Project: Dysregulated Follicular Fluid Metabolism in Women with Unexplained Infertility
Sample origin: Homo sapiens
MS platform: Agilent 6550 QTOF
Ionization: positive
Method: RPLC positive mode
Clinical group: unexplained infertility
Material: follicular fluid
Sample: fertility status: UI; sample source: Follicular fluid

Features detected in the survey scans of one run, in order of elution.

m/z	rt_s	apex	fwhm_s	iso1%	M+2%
482.353	631	1.4e4	21	-	-
498.480	631	1.4e4	17	51	-
499.444	631	1.1e4	29	-	-
669.485	631	1.1e4	20	-	-
625.409	631	1.1e4	17	-	-
836.591	631	7.6e3	24	-	-
499.344	631	7.4e3	21	-	-
547.503	631	7.3e3	20	-	-
948.705	631	6.8e3	12	-	-
283.261	631	6.3e3	31	-	-
631.483	631	6.1e3	29	-	-
769.573	631	5.0e3	18	-	-
492.470	634	1.6e4	17	-	-
165.088	634	1.6e4	29	-	-
553.475	634	1.4e4	20	-	-
536.493	634	1.3e4	18	-	-
924.843	634	1.2e4	12	-	-
698.580	634	1.2e4	12	-	-
686.454	634	1.1e4	17	-	-
584.516	634	9.7e3	12	-	-
581.503	634	9.1e3	12	-	-
792.562	634	8.7e3	21	-	-
633.496	634	8.7e3	15	-	-
654.556	634	8.6e3	21	-	-
283.259	634	8.3e3	35	-	-
606.446	634	7.3e3	21	-	-
588.435	634	6.8e3	23	-	-
788.533	634	6.1e3	15	-	-
684.542	634	4.8e3	18	-	-
264.264	636	1.7e4	15	-	-
630.556	636	1.2e4	15	-	-
519.478	636	1.1e4	15	-	-
409.378	636	1.1e4	29	-	-
555.506	636	1.0e4	17	-	-
527.474	636	1.0e4	24	-	-
816.564	636	9.2e3	21	-	-
256.259	636	8.4e3	51	-	-
814.548	636	8.2e3	21	-	-
451.491	636	8.0e3	18	-	-
501.460	636	7.9e3	18	-	-
507.468	636	7.8e3	18	-	-
526.470	636	7.8e3	37	-	-
664.527	636	6.6e3	15	-	-
582.398	636	5.8e3	18	-	-
752.577	639	1.4e4	18	-	-
796.603	639	1.3e4	18	45	-
581.443	639	1.3e4	18	-	-
653.435	639	1.1e4	15	50	-
683.587	639	9.9e3	9	50	-
502.487	639	9.7e3	15	-	-
581.392	639	9.1e3	21	-	-
635.514	639	8.8e3	21	-	-
468.470	639	7.9e3	12	-	-
659.509	639	7.8e3	26	-	-
569.374	639	7.2e3	12	-	-
813.672	639	6.7e3	23	-	-
297.216	639	6.1e3	18	-	-
818.579	639	6.1e3	21	-	-
934.629	639	5.8e3	12	-	-
613.471	639	5.2e3	12	-	-
509.493	639	5.0e3	12	-	-
526.511	642	1.6e4	21	44	-
719.559	642	1.6e4	27	47	-
476.358	642	1.4e4	12	-	-
658.587	642	1.3e4	12	-	-
800.568	642	9.9e3	20	57	-
840.629	642	8.6e3	17	57	-
796.538	642	8.3e3	15	-	-
962.659	642	7.4e3	12	67	-
714.494	642	7.2e3	15	-	-
495.434	642	6.4e3	9	-	-
583.535	642	5.9e3	12	-	-
736.577	642	5.3e3	15	-	-
798.554	645	1.7e4	20	49	-
572.480	645	1.4e4	12	49	-
582.584	645	1.4e4	12	39	-
282.275	645	1.2e4	17	-	-
802.582	645	9.6e3	17	51	-
824.634	645	5.8e3	15	51	-
281.290	645	5.4e3	12	-	-
124.998	645	5.1e3	17	-	-
712.529	645	4.6e3	15	-	-
337.267	645	4.4e3	25	-	-
737.567	645	3.5e3	12	-	-
824.566	645	3.1e3	15	-	-
715.564	648	1.3e4	22	-	-
599.495	648	1.2e4	15	45	-
753.578	648	8.6e3	20	-	-
738.498	648	6.5e3	12	-	-
762.497	648	6.5e3	15	-	-
788.517	648	4.8e3	12	54	-
370.252	648	4.0e3	8	-	-
567.565	648	3.9e3	19	-	-
803.649	648	2.7e3	12	-	-
694.487	651	1.6e4	16	-	-
717.577	651	1.4e4	16	47	-
575.494	651	1.2e4	19	-	-
623.495	651	7.3e3	12	-	-
662.563	651	5.2e3	13	-	-
779.591	651	5.1e3	16	-	-
786.496	651	5.0e3	12	-	-
685.425	651	4.3e3	9	-	-
625.509	651	3.6e3	16	46	-
400.280	651	1.8e3	13	-	-
767.534	654	1.5e4	12	-	-
565.558	654	1.4e4	13	-	-
805.607	654	7.7e3	24	-	-
700.519	654	7.5e3	13	-	-
790.532	654	7.1e3	13	-	-
828.541	654	5.3e3	21	68	-
601.509	654	4.8e3	27	-	-
634.532	654	4.5e3	19	47	-
610.615	654	3.3e3	10	-	-
854.561	654	3.3e3	19	-	-
767.566	657	1.3e4	40	-	-
594.573	657	6.4e3	21	43	-
638.562	657	3.1e3	18	41	-
398.757	657	1.0e3	18	-	-
792.546	661	1.3e4	13	45	-
577.508	661	5.5e3	20	31	-
339.284	661	2.8e3	26	-	-
551.495	661	2.0e3	18	-	-
299.232	661	1.3e3	18	-	-
651.526	661	7.0e2	17	-	-
973.721	661	6.0e2	14	-	-
604.594	664	5.2e2	17	-	-
796.581	669	5.7e3	18	-	-
630.609	669	8.7e2	17	51	-
341.299	669	4.3e2	17	-	-
828.672	669	3.8e2	13	-	-
596.589	671	5.5e3	17	36	-
579.525	671	1.4e3	17	36	-
622.604	671	1.2e3	17	-	-
552.424	671	1.1e3	20	-	-
553.428	671	7.0e2	17	-	-
648.619	671	4.9e2	17	-	-
647.449	674	2.0e3	14	44	-
632.623	674	6.7e2	22	-	-
624.619	678	1.1e3	17	-	-
522.590	678	7.8e2	15	-	-
650.635	678	4.6e2	14	-	-
627.526	683	4.5e3	56	42	-
904.579	683	3.0e2	30	-	-
888.554	686	6.8e2	33	-	-
550.619	688	5.5e2	15	-	-
932.609	691	3.5e2	24	-	-
863.551	691	3.3e2	28	-	-
773.581	693	5.3e3	25	-	-
887.552	699	1.2e3	49	-	-
723.723	699	4.8e2	13	-	-
751.754	704	1.2e3	18	-	-
506.353	704	3.5e2	14	-	-
820.610	707	1.2e4	39	53	-
718.565	707	7.8e3	29	47	-
862.620	707	3.0e3	34	-	-
819.600	707	2.4e3	44	-	-
536.429	707	1.9e3	21	44	-
794.710	707	1.8e3	17	53	-
792.694	707	1.1e3	17	56	-
859.590	707	9.7e2	45	-	-
829.604	707	6.8e2	25	-	-
771.619	711	1.7e4	26	-	-
745.602	711	1.4e4	23	-	-
720.580	711	1.3e4	26	48	12
894.742	711	1.1e4	16	61	-
844.727	711	1.1e4	16	52	-
820.727	711	1.0e4	16	50	-
573.479	711	5.7e3	16	39	-
864.637	711	5.5e3	34	51	-
367.330	711	4.2e3	23	29	-
690.608	711	4.1e3	18	58	-
868.727	711	3.4e3	16	56	-
830.712	711	3.4e3	10	-	-
860.602	711	2.5e3	34	-	-
523.464	711	2.4e3	16	44	-
547.464	711	2.2e3	16	41	-
856.631	711	1.8e3	16	64	-
819.711	711	1.8e3	17	-	-
807.813	711	1.6e3	13	-	-
831.624	711	1.5e3	21	-	-
892.725	711	1.5e3	16	-	-
912.857	711	1.5e3	23	63	-
742.635	711	1.3e3	36	-	-
597.478	711	1.2e3	13	-	-
918.741	711	1.1e3	13	-	-
779.594	711	1.1e3	34	-	-
647.566	711	1.1e3	17	-	-
521.448	711	9.6e2	17	-	-
108.055	711	9.5e2	44	-	-
857.576	711	7.3e2	47	-	-
149.130	711	7.2e2	13	-	-
594.477	711	5.5e2	21	-	-
860.760	714	1.2e4	15	46	-
853.706	714	1.2e4	13	-	-
948.789	714	1.0e4	20	64	-
822.742	714	9.9e3	18	59	-
549.479	714	9.1e3	15	33	-
920.757	714	8.4e3	18	63	-
910.774	714	5.8e3	20	69	-
666.608	714	5.0e3	23	48	15
